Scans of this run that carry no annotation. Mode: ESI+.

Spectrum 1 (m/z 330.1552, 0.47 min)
{"mz": [186.1164, 288.7219, 145.1762, 294.0114, 270.1070, 292.0200, 313.3373, 284.3041, 171.1637, 290.1235, 203.0881, 256.1344, 237.8120, 299.3031], "abundance": [999, 304, 261, 214, 189, 169, 162, 157, 151, 101, 96, 88, 86, 75]}

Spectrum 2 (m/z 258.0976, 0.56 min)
{"mz": [240.2847, 184.0689, 241.2924, 198.1789, 214.1793, 216.2436, 171.1901, 217.0275, 169.1682, 212.1337, 229.1294, 70.0490, 232.0792, 228.0116], "abundance": [999, 192, 177, 154, 124, 117, 114, 111, 79, 52, 51, 43, 39, 38]}

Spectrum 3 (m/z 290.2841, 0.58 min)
{"mz": [272.1769, 202.0552, 273.1938, 247.1064, 158.1391, 201.2040, 252.0935, 185.1983, 121.9438, 250.0231, 276.1294, 227.1884, 106.0635], "abundance": [999, 847, 432, 154, 139, 110, 79, 74, 66, 28, 27, 26, 21]}

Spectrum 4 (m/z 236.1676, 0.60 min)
{"mz": [104.0408, 218.0972, 171.1456, 159.0458, 144.1464], "abundance": [999, 200, 126, 119, 27]}

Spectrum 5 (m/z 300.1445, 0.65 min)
{"mz": [282.1783, 283.2132, 239.9188, 268.2313, 292.0898, 264.0309, 242.1172, 269.1918, 111.1388, 199.1030, 273.3357, 106.0754, 213.1907, 259.0341], "abundance": [999, 293, 103, 82, 62, 58, 56, 54, 52, 46, 45, 45, 43, 37]}

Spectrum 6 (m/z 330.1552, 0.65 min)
{"mz": [330.1560, 186.0584, 145.1045, 258.0979], "abundance": [999, 144, 84, 16]}

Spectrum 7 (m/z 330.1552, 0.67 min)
{"mz": [186.0582, 295.2105, 313.2976, 294.0528, 306.7407, 273.2693, 254.0433, 284.3465, 145.1384, 187.1103, 258.2626, 283.2150, 255.0872, 130.1116], "abundance": [999, 369, 301, 242, 108, 88, 87, 79, 78, 77, 76, 69, 68, 60]}

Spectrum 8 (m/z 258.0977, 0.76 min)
{"mz": [240.2810, 142.1674, 171.2112, 184.1397, 214.2218, 241.0485, 142.9662, 187.1948, 158.8537, 196.2480, 170.1483, 185.1258, 223.1722, 215.1176], "abundance": [999, 304, 240, 225, 201, 136, 80, 75, 71, 65, 62, 59, 56, 56]}

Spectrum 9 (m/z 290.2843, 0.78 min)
{"mz": [273.2835, 272.1138, 202.0684, 262.3024, 201.0365, 258.2480, 160.1358, 246.1621, 249.0902, 230.0793, 205.0831, 248.0466, 230.8578, 202.9727], "abundance": [999, 712, 594, 373, 263, 249, 242, 215, 185, 170, 133, 125, 116, 102]}

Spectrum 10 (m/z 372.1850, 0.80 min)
{"mz": [355.3485, 312.2189, 186.2242, 336.0920, 337.2349, 315.2080, 242.1510, 259.2772, 204.0648, 356.1985, 257.2472, 287.1964, 147.0725, 313.1023], "abundance": [999, 284, 259, 215, 195, 167, 153, 143, 133, 129, 116, 114, 110, 108]}

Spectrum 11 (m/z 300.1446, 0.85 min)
{"mz": [282.3441, 283.2912, 264.2867, 268.3271, 189.9865, 241.1435, 106.0959, 273.3262, 169.1185, 159.0877, 173.0929, 212.1071, 216.2559, 176.0685], "abundance": [999, 415, 190, 144, 115, 87, 80, 77, 74, 73, 64, 61, 51, 44]}

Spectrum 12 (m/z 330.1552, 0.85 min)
{"mz": [330.1563, 186.0585, 145.1047, 258.0983], "abundance": [999, 146, 83, 16]}

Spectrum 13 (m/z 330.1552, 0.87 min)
{"mz": [186.0812, 312.3803, 311.3547, 73.0444, 270.8074, 273.0473, 258.2098, 288.9630, 313.3247, 287.2419, 214.0591, 302.3040, 269.1739, 237.2666], "abundance": [999, 732, 439, 297, 253, 233, 231, 209, 156, 135, 111, 108, 102, 90]}

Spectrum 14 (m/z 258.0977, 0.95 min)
{"mz": [240.2786, 198.1330, 241.1224, 184.0595, 170.1588, 142.1762, 201.1691, 171.0453, 222.2151, 226.2340, 212.2180, 216.1544, 241.9184, 234.9595], "abundance": [999, 170, 154, 134, 131, 111, 90, 89, 84, 76, 69, 58, 45, 40]}

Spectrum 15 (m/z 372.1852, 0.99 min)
{"mz": [354.3701, 355.3301, 314.0161, 259.2669, 335.8257, 300.1912, 356.1168, 327.3641, 313.0144, 260.2777, 242.2040, 186.1320, 284.3232, 129.0930], "abundance": [999, 642, 348, 288, 223, 193, 187, 185, 168, 163, 161, 154, 152, 141]}

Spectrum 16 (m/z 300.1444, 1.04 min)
{"mz": [282.3011, 283.1906, 106.0421, 236.1812, 240.2670, 229.1135, 199.1199, 264.2108, 267.2883, 215.1175, 212.2709, 241.0334, 226.2679, 88.0967], "abundance": [999, 478, 175, 86, 78, 60, 55, 52, 47, 43, 40, 38, 31, 31]}

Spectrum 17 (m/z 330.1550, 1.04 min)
{"mz": [330.1560, 186.0584, 145.1045, 258.0979], "abundance": [999, 147, 87, 16]}

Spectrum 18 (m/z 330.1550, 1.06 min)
{"mz": [312.3776, 186.0996, 144.9224, 294.1119, 270.2109, 272.2257, 284.2056, 285.7361, 171.1786, 268.2989, 310.0716, 215.9388, 289.0689, 133.1294], "abundance": [999, 786, 605, 403, 275, 205, 169, 159, 147, 133, 131, 129, 128, 115]}

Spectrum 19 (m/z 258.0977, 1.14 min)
{"mz": [240.2951, 241.2343, 184.1556, 142.1636, 171.1514, 229.9773, 199.0150, 124.0905, 253.1523, 100.1151, 222.0142, 196.1091, 198.1864, 216.9398], "abundance": [999, 309, 170, 122, 78, 77, 67, 52, 50, 42, 37, 34, 32, 26]}

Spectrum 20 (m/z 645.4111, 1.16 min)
{"mz": [628.6052, 627.6951, 580.3575, 587.3695, 519.2644, 534.4103, 513.4797, 452.2888, 526.3753, 530.5210, 463.3450, 608.8081, 613.8846, 381.4117], "abundance": [999, 464, 273, 251, 249, 220, 201, 192, 170, 165, 159, 158, 134, 132]}

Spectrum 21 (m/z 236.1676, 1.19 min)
{"mz": [104.0077, 171.1506, 218.1130, 159.1174, 144.0563], "abundance": [999, 167, 160, 100, 30]}

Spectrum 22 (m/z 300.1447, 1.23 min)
{"mz": [282.2349, 283.2186, 265.1663, 238.1812, 259.0461, 264.2844, 223.1061, 258.1945, 212.2000, 236.1894, 242.2079, 221.0295, 204.2105, 268.3085], "abundance": [999, 359, 141, 112, 108, 92, 58, 55, 55, 36, 36, 35, 31, 31]}

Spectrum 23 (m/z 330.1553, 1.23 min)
{"mz": [330.1558, 186.0583, 145.1044, 258.0980], "abundance": [999, 142, 84, 15]}

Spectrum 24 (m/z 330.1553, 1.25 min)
{"mz": [312.3500, 269.8996, 186.1807, 294.1237, 284.3552, 256.3121, 313.3046, 145.0786, 258.3218, 272.1729, 293.2700, 291.9665, 288.9351, 286.2466], "abundance": [999, 740, 663, 361, 329, 295, 281, 278, 276, 270, 168, 164, 157, 134]}

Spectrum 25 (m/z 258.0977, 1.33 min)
{"mz": [240.1819, 214.1648, 171.0439, 199.0998, 217.0179, 241.2002, 81.0510, 71.0888, 226.1957, 195.2165, 217.8969, 201.1866, 198.1656, 186.8433], "abundance": [999, 129, 115, 103, 70, 67, 55, 52, 50, 49, 43, 35, 32, 27]}

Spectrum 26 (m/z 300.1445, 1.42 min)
{"mz": [282.2676, 283.2509, 258.2373, 273.2466, 209.1520, 254.0796, 260.0806, 268.2647, 240.1278, 88.0843, 106.0831, 95.0996, 242.0220, 255.9722], "abundance": [999, 361, 119, 81, 59, 57, 52, 50, 47, 47, 44, 43, 42, 41]}

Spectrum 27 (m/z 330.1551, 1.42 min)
{"mz": [330.1559, 186.0583, 145.1045, 258.0979], "abundance": [999, 142, 86, 16]}

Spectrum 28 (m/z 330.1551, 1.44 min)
{"mz": [186.0814, 312.3177, 313.3046, 145.0740, 270.2914, 272.2329, 244.1345, 306.8102, 258.1619, 97.0443, 259.2886, 167.1978, 201.2083, 158.0854], "abundance": [999, 776, 711, 358, 353, 314, 289, 288, 272, 177, 177, 171, 144, 139]}

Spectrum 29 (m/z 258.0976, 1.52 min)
{"mz": [240.2794, 142.1865, 170.0696, 241.1002, 226.2553, 216.9880, 184.1180, 230.2381, 198.1138, 215.1734, 222.1030, 210.0926, 171.0477, 152.0749], "abundance": [999, 272, 178, 173, 152, 123, 91, 88, 86, 79, 73, 54, 53, 50]}

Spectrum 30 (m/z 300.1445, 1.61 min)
{"mz": [282.3515, 273.3308, 240.2245, 283.2836, 212.2600, 268.3232, 254.0688, 193.0064, 88.1023, 255.2593, 243.2287, 106.0805, 195.1821, 169.2145], "abundance": [999, 149, 85, 85, 59, 57, 51, 44, 44, 39, 39, 34, 32, 31]}

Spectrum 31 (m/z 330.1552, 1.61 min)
{"mz": [330.1562, 186.0585, 145.1046, 258.0979], "abundance": [999, 144, 85, 17]}

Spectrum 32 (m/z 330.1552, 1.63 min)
{"mz": [186.0808, 312.3451, 270.1140, 313.2303, 294.1066, 273.1266, 258.1912, 255.2071, 248.2414, 271.9501, 284.3484, 271.0459, 219.2427, 145.1749], "abundance": [999, 893, 483, 413, 339, 304, 260, 165, 160, 138, 130, 126, 125, 108]}

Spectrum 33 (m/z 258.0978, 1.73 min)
{"mz": [240.1387, 142.1574, 241.1972, 230.1740, 170.1403, 186.1524, 199.1096, 222.1396, 150.9774, 222.9727, 216.9428, 117.0960, 224.1125, 216.0613], "abundance": [999, 256, 195, 132, 114, 109, 53, 46, 36, 34, 34, 31, 25, 24]}

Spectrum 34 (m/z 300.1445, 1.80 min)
{"mz": [282.2896, 283.2505, 212.1572, 264.1992, 255.1758, 258.1716, 199.0543, 240.1757, 241.0618, 226.1618, 106.0725, 184.1143, 270.2308, 244.1117], "abundance": [999, 135, 124, 77, 71, 66, 65, 61, 61, 57, 55, 51, 49, 34]}

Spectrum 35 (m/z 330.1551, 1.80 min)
{"mz": [330.1560, 186.0584, 145.1046, 258.0978], "abundance": [999, 141, 81, 16]}

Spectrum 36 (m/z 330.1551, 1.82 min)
{"mz": [186.1364, 294.0603, 311.3694, 148.1550, 270.1602, 289.0353, 268.9664, 313.2882, 187.1676, 145.1584, 258.2307, 74.0485, 288.0874, 78.9554], "abundance": [999, 581, 449, 395, 380, 357, 356, 346, 340, 293, 248, 224, 204, 129]}

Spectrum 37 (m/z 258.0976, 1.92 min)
{"mz": [240.2571, 241.2483, 198.1169, 184.1786, 235.0441, 217.0186, 163.1997, 187.1146, 169.1700, 142.0901, 214.2470, 232.1265, 182.2135, 223.2577], "abundance": [999, 258, 121, 118, 104, 92, 82, 69, 66, 52, 51, 46, 44, 43]}

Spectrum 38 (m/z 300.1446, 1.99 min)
{"mz": [282.3367, 283.2555, 259.0966, 226.2237, 273.3321, 284.0127, 225.2804, 93.1076, 242.8369, 258.0575, 268.3372, 212.2341, 264.1856, 272.3297], "abundance": [999, 250, 205, 189, 129, 110, 109, 100, 89, 83, 69, 67, 63, 60]}

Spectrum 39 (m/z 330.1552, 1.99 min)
{"mz": [330.1560, 186.0583, 145.1045, 258.0978], "abundance": [999, 145, 85, 16]}

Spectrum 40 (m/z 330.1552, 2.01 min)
{"mz": [185.9897, 312.3060, 294.0549, 313.2130, 269.8542, 259.1701, 270.7884, 306.8533, 288.7817, 295.1695, 145.1502, 187.0672, 256.0141, 272.1063], "abundance": [999, 867, 492, 448, 263, 241, 204, 193, 188, 187, 186, 173, 123, 114]}

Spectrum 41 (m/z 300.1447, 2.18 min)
{"mz": [282.2345, 283.1599, 186.1970, 254.2932, 200.0198, 258.2536, 214.9178, 221.2196, 289.3448, 213.2621, 121.0826, 256.9855, 240.9634, 114.1067], "abundance": [999, 596, 115, 94, 87, 78, 77, 74, 62, 59, 53, 45, 43, 37]}

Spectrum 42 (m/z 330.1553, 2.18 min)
{"mz": [330.1561, 186.0584, 145.1046, 258.0980], "abundance": [999, 139, 85, 16]}

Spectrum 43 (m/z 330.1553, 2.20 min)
{"mz": [185.8807, 311.3094, 272.0394, 269.1834, 270.0711, 288.0343, 288.8203, 268.1418, 258.1315, 259.1034, 182.2180, 287.3208, 306.8315, 256.2179], "abundance": [999, 345, 312, 261, 217, 185, 153, 86, 82, 81, 81, 80, 78, 73]}

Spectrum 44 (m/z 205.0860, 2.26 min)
{"mz": [149.0420, 164.0016, 177.0224, 163.1782, 123.1458, 199.1293, 121.0789, 78.9836, 111.0366, 188.1268], "abundance": [999, 421, 95, 57, 49, 42, 42, 41, 40, 24]}

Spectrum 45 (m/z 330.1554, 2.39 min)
{"mz": [330.1566, 186.0585, 145.1046, 258.0981], "abundance": [999, 147, 85, 17]}

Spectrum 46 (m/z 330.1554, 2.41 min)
{"mz": [312.2843, 313.3013, 186.0833, 263.2442, 210.2531, 295.2282, 311.3328, 145.0584, 270.3093, 298.1976, 269.3204, 285.2177, 187.1509, 302.6703], "abundance": [999, 458, 293, 279, 222, 216, 200, 178, 146, 129, 111, 95, 92, 90]}

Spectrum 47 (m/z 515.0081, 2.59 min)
{"mz": [186.9956, 268.9990, 104.9922], "abundance": [999, 479, 313]}

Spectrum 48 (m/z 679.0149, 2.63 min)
{"mz": [268.9989, 186.9956, 104.9921, 128.9537, 292.9600], "abundance": [999, 481, 100, 62, 38]}

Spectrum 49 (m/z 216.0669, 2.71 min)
{"mz": [128.0559, 154.0327, 198.2505, 85.0578, 111.0107, 134.0154, 157.0051, 199.0614, 183.1263, 171.1599, 155.1595, 156.1009, 185.1809], "abundance": [999, 252, 243, 241, 207, 72, 71, 66, 39, 32, 26, 25, 20]}

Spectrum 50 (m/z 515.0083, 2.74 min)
{"mz": [186.9958, 268.9992, 104.9923], "abundance": [999, 470, 318]}

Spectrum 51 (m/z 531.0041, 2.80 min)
{"mz": [226.9883, 186.9956, 268.9989, 144.9849, 202.9694, 104.9922, 241.0041, 284.9724, 120.9663, 128.9539, 308.9879, 285.0729], "abundance": [999, 343, 266, 194, 154, 117, 72, 60, 48, 29, 26, 24]}

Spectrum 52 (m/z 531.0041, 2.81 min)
{"mz": [473.0461, 487.0824, 449.0174, 367.0002, 471.3705], "abundance": [999, 241, 174, 46, 27]}

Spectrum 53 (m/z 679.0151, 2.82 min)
{"mz": [268.9988, 186.9955, 104.9919, 133.0863, 128.9534, 291.2321, 292.9598, 247.2061, 177.1108, 147.8308, 412.3536], "abundance": [999, 432, 111, 61, 57, 47, 32, 26, 23, 21, 21]}

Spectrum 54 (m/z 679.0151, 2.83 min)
{"mz": [515.0548, 661.4445, 662.4887, 597.0414, 670.9512, 514.1780, 532.0179, 353.2140, 616.1136, 379.3914, 177.1382, 618.6987, 433.1394, 619.4974], "abundance": [999, 940, 392, 189, 139, 81, 69, 52, 49, 46, 43, 40, 39, 38]}

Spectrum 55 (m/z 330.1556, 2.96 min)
{"mz": [330.1562, 186.0585, 145.1047, 258.0980], "abundance": [999, 137, 79, 17]}

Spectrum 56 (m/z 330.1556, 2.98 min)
{"mz": [186.0786, 312.3185, 271.8320, 313.2296, 284.3491, 268.2577, 258.1470, 272.8044, 298.2111, 269.1479, 311.2528, 269.9131, 175.0856, 145.0123], "abundance": [999, 628, 275, 220, 193, 175, 172, 143, 119, 118, 99, 94, 80, 78]}

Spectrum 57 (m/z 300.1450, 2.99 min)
{"mz": [283.1655, 282.1927, 243.2839, 273.1652, 255.2933, 240.1443, 242.1578, 264.1649, 272.1935, 238.2534, 122.1453, 106.0879, 110.0360, 229.0854], "abundance": [999, 940, 371, 326, 269, 232, 219, 199, 134, 119, 67, 64, 61, 51]}

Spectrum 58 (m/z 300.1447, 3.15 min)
{"mz": [282.2132, 283.2522, 272.2852, 240.1670, 273.1304, 265.3086, 268.2358, 105.9480, 212.2104, 254.1900, 241.9324, 227.1096, 123.1352, 154.0594], "abundance": [999, 658, 164, 153, 127, 126, 122, 120, 102, 82, 66, 62, 61, 51]}

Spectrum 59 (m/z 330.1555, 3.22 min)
{"mz": [330.1560, 186.0584, 145.1045, 258.0984], "abundance": [999, 145, 86, 15]}

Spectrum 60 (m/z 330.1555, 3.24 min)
{"mz": [312.2580, 186.0139, 313.3680, 270.8248, 145.0851, 311.2668, 243.2331, 295.1340, 227.2621, 268.2234, 273.1997, 272.1422, 133.0154, 178.0905], "abundance": [999, 622, 330, 289, 281, 261, 252, 209, 181, 164, 152, 121, 105, 95]}

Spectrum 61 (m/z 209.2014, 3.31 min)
{"mz": [149.0050, 191.0770, 182.2098, 153.1752, 147.1754, 173.1900, 163.0799, 71.0691], "abundance": [999, 858, 163, 140, 47, 39, 22, 20]}

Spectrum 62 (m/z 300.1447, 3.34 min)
{"mz": [282.1727, 283.2057, 285.1703, 239.0722, 240.2375, 268.2724, 272.2370, 226.1869, 255.3011, 228.9894, 188.0025, 212.1637, 174.1413, 273.3333], "abundance": [999, 325, 174, 97, 85, 78, 71, 61, 58, 56, 47, 46, 45, 44]}

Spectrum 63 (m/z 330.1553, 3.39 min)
{"mz": [102.0776, 312.2599, 186.1260, 184.2225, 269.7792, 230.1802, 123.1086, 272.0449, 145.1159, 300.1615, 258.2971, 288.9616, 73.0483, 295.1273], "abundance": [999, 624, 375, 316, 298, 156, 118, 87, 80, 75, 74, 69, 69, 59]}

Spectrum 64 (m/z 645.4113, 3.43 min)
{"mz": [628.4206, 627.3651, 516.8818, 483.2925, 525.3684, 610.1518, 514.3361, 393.9709, 453.0844, 587.1251, 389.7097, 434.2699, 609.0431, 588.1429], "abundance": [999, 606, 323, 261, 199, 158, 157, 128, 117, 116, 115, 113, 107, 106]}

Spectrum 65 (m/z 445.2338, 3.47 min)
{"mz": [300.1447, 257.0729, 173.0807, 113.0598, 145.1039, 301.1476, 217.1080, 341.0181, 245.0724, 155.0699, 359.0286, 149.0452, 275.0847, 255.1618], "abundance": [999, 944, 490, 441, 427, 377, 365, 342, 325, 320, 237, 224, 195, 189]}

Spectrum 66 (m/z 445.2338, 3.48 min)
{"mz": [429.0726, 436.8764, 427.2499, 385.1668, 217.1132, 409.3301, 401.2819, 387.1212, 445.2303, 257.1279, 155.0569, 173.1453, 228.9246, 376.8475], "abundance": [999, 602, 206, 130, 93, 89, 67, 62, 52, 48, 46, 43, 42, 39]}

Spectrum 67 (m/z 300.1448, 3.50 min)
{"mz": [282.1579, 194.0441, 258.1277, 215.2702, 241.0809, 210.1907, 259.0486, 262.0252, 243.0116, 106.0129, 158.1999, 277.1296, 102.9393, 145.1409], "abundance": [999, 271, 104, 52, 43, 43, 35, 35, 31, 29, 29, 29, 27, 24]}

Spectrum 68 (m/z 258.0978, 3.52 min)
{"mz": [240.1403, 196.0215, 241.1512, 171.1190, 226.2558, 239.2018, 209.0633, 151.1457, 231.1730, 216.0299, 142.1754, 181.8849, 176.1426, 216.9131], "abundance": [999, 761, 327, 104, 86, 74, 56, 53, 50, 41, 36, 33, 33, 31]}

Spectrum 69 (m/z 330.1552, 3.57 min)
{"mz": [330.1560, 186.0584, 145.1045, 258.0979], "abundance": [999, 142, 87, 14]}

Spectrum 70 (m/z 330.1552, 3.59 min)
{"mz": [186.1311, 312.3712, 270.0433, 294.0137, 311.3659, 272.2192, 286.2114, 255.9119, 313.3539, 230.2772, 321.2070, 289.0247, 295.2640, 262.0189], "abundance": [999, 758, 406, 257, 240, 233, 210, 189, 183, 182, 181, 160, 141, 85]}

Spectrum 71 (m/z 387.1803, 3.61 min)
{"mz": [105.0232, 281.0725, 263.0757, 126.9554, 265.0714, 119.0019, 245.0459, 233.0219, 144.9475, 369.2808, 96.9908, 137.0070, 318.8932, 203.0773], "abundance": [999, 402, 187, 140, 109, 63, 57, 56, 42, 35, 35, 33, 31, 26]}

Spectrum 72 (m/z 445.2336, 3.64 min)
{"mz": [217.1421, 429.1890, 427.3862, 317.2214, 345.3434, 173.1360, 401.2688, 255.2960, 155.0662, 436.9669, 341.2301, 211.1798, 428.3610, 235.1993], "abundance": [999, 646, 517, 444, 437, 424, 382, 372, 369, 183, 125, 121, 118, 68]}

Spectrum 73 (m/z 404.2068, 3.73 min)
{"mz": [387.3105, 386.3062, 344.2508, 368.0468, 316.1686, 347.1442, 374.1739, 322.7861, 346.0814, 317.1977, 369.0515, 344.9615, 281.1490, 365.9398], "abundance": [999, 251, 134, 91, 52, 44, 37, 31, 28, 28, 27, 25, 25, 25]}

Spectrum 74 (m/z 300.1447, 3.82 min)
{"mz": [282.2403, 283.1919, 273.3225, 264.0702, 281.0699, 240.0742, 268.2397, 265.1823, 225.8256, 242.1988, 168.0201, 254.2495, 259.0410, 89.0451], "abundance": [999, 318, 156, 104, 91, 84, 70, 67, 61, 52, 48, 45, 37, 37]}

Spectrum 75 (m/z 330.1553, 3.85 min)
{"mz": [330.1561, 186.0584, 145.1046, 258.0980], "abundance": [999, 150, 85, 16]}

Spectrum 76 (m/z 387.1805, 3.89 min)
{"mz": [105.0141, 281.1138, 369.2748, 126.9820, 263.1593, 265.1378, 118.9258, 245.1751, 233.0934, 109.0450, 97.0472, 145.0875, 331.2976, 326.9533], "abundance": [999, 486, 149, 138, 122, 88, 65, 60, 49, 40, 38, 37, 36, 35]}

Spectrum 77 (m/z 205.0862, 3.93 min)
{"mz": [118.8566, 114.1494, 100.0044], "abundance": [999, 994, 812]}

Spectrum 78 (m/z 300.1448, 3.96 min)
{"mz": [282.2726, 283.2941, 261.9440, 255.3041, 283.9914, 273.3172, 258.1939, 254.3109, 261.1369, 156.0986, 241.1757, 272.3360, 215.1665, 229.2237], "abundance": [999, 217, 80, 78, 59, 59, 47, 47, 47, 40, 38, 37, 36, 35]}

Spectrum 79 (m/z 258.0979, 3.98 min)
{"mz": [240.2338, 241.1959, 230.2401, 226.2740, 214.1909, 198.0262, 200.0060, 199.0090, 201.1872, 231.2289, 235.0864, 219.9264, 126.0390], "abundance": [999, 287, 162, 143, 137, 123, 65, 52, 47, 35, 29, 27, 24]}

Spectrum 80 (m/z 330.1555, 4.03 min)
{"mz": [330.1563, 186.0585, 145.1046, 258.0982], "abundance": [999, 145, 87, 16]}

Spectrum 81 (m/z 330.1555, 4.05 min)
{"mz": [312.3866, 186.0719, 313.2964, 145.1434, 253.0677, 270.3235, 277.3150, 311.3351, 258.2121, 316.0305, 301.3242, 288.8872, 272.0988, 295.1978], "abundance": [999, 568, 390, 328, 318, 310, 233, 222, 204, 183, 182, 180, 161, 146]}

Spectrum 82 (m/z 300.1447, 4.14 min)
{"mz": [282.2391, 283.2226, 212.2572, 226.2848, 240.2020, 216.2073, 241.2798, 242.2513, 244.2003, 228.2798, 213.2069, 272.1437, 260.0955, 273.2118], "abundance": [999, 421, 173, 118, 110, 104, 100, 88, 82, 64, 62, 58, 46, 42]}

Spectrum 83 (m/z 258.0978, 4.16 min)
{"mz": [240.2240, 239.2999, 241.2487, 226.2095, 184.0701, 217.0356, 199.0800, 170.0886, 171.8851, 222.2272, 142.1084, 214.2480, 234.9432, 216.2103], "abundance": [999, 212, 206, 171, 108, 74, 65, 64, 62, 48, 48, 42, 37, 36]}

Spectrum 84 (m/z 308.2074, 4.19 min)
{"mz": [176.0959, 218.1408, 171.1216, 129.0124, 102.0640, 290.2140, 144.1470, 291.2879, 171.8926, 231.2323, 218.9183, 73.0176], "abundance": [999, 686, 606, 493, 118, 80, 53, 29, 28, 25, 23, 21]}

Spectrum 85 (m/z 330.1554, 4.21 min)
{"mz": [330.1562, 186.0584, 145.1046, 258.0980], "abundance": [999, 139, 84, 16]}

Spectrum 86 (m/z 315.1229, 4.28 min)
{"mz": [149.0859, 242.1665, 254.8602, 227.1778, 274.0524, 279.2987, 258.1723, 273.0828, 298.3367, 117.0458, 287.2784, 240.2175, 286.3045, 231.2470], "abundance": [999, 905, 508, 360, 359, 334, 329, 300, 263, 256, 240, 217, 200, 197]}

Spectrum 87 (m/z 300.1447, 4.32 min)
{"mz": [282.3007, 258.2239, 259.1674, 106.1129, 268.0605, 227.8380, 242.1103, 226.2493, 281.3003, 241.2388, 153.1020, 108.0813, 213.2716, 193.0195], "abundance": [999, 144, 135, 101, 90, 82, 75, 38, 36, 31, 30, 27, 24, 22]}

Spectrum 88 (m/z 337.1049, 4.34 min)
{"mz": [320.2921, 319.3664, 301.2090, 291.3017, 255.1884, 309.3479, 277.0735, 278.2539, 310.2304, 193.1136, 121.1205, 83.0205, 253.2182, 185.1772], "abundance": [999, 709, 172, 147, 99, 86, 76, 66, 56, 55, 52, 48, 45, 41]}

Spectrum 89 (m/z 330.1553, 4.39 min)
{"mz": [330.1562, 186.0584, 145.1045, 258.0980], "abundance": [999, 144, 85, 16]}

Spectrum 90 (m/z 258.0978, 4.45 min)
{"mz": [240.2211, 230.0272, 241.1308, 170.2126, 226.1611, 142.1778, 190.1252, 174.1511, 216.1818, 199.9670, 216.9484, 186.1738, 197.9510, 93.0351], "abundance": [999, 145, 133, 98, 94, 93, 87, 70, 66, 50, 37, 35, 31, 29]}

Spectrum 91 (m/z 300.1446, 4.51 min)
{"mz": [282.3076, 258.9300, 256.2284, 240.0615, 265.2361, 242.0417, 157.1730, 255.1388, 214.1284, 254.2984, 218.0206, 228.2674, 226.2801, 146.1398], "abundance": [999, 107, 79, 63, 62, 56, 50, 47, 44, 43, 36, 34, 33, 32]}

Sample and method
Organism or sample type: Homo sapiens
Mass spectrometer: LTQ Orbitrap Velos
Run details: method: positive ion mode lipidomics, LC-MS/MS; time: 72 h; strain: Huh7 cell line; material: cultured cells (lipid extract); treatment: vehicle (DMSO)
Dataset: A global lipid map defines a network essential for Zika virus replication
Tags: lipidomics, Zika virus
Repository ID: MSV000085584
